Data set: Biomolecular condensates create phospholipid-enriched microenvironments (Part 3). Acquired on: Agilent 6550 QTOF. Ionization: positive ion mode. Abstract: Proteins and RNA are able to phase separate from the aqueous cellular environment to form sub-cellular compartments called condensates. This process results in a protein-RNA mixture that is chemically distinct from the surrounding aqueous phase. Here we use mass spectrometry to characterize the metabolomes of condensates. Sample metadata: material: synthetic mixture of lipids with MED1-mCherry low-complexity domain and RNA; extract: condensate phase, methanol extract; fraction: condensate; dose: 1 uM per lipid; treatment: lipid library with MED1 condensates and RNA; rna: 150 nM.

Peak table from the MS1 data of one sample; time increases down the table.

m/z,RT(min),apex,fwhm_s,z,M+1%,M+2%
205.121,26.72,9.3e3,13,-,-,-
217.159,26.72,9.1e3,8,-,-,-
137.061,26.74,3.1e4,62,-,-,-
270.207,26.74,2.0e4,62,-,-,-
258.177,26.74,1.4e4,62,-,-,-
264.243,26.74,1.1e4,53,-,-,-
143.082,26.74,1.0e4,13,-,-,-
261.186,26.74,1.0e4,10,-,-,-
211.205,26.74,9.7e3,15,-,-,-
122.097,26.74,9.4e3,13,-,-,-
204.115,26.75,3.3e4,62,-,-,-
327.208,26.75,3.2e4,62,-,-,-
347.184,26.75,2.3e4,62,-,-,-
279.269,26.75,1.5e4,62,-,-,-
250.113,26.75,1.0e4,15,-,-,-
123.045,26.77,1.7e4,62,-,-,-
292.199,26.77,1.4e4,62,-,-,-
281.211,26.77,1.2e4,55,-,-,-
163.112,26.77,1.2e4,62,-,-,-
386.255,26.77,1.0e4,15,-,-,-
137.097,26.77,9.9e3,13,-,-,-
327.079,26.77,9.4e3,13,-,-,-
155.071,26.79,3.3e4,62,-,-,-
197.082,26.79,2.1e4,62,-,-,-
181.123,26.79,1.5e4,62,-,-,-
283.266,26.79,1.3e4,29,-,-,-
251.129,26.79,1.2e4,62,-,-,-
263.230,26.82,4.6e4,8,1,24,-
238.219,26.82,4.1e4,8,-,-,-
107.043,26.82,3.4e4,8,-,-,-
219.167,26.82,3.2e4,8,-,-,-
137.054,26.82,2.7e4,8,-,-,-
299.156,26.82,2.5e4,8,-,-,-
46.060,26.82,2.4e4,8,-,-,-
323.179,26.82,2.4e4,8,-,-,-
205.080,26.82,2.2e4,8,-,-,-
255.226,26.82,2.2e4,8,-,-,-
247.124,26.82,2.0e4,8,-,-,-
175.105,26.82,1.7e4,8,-,-,-
384.253,26.82,1.6e4,8,-,-,-
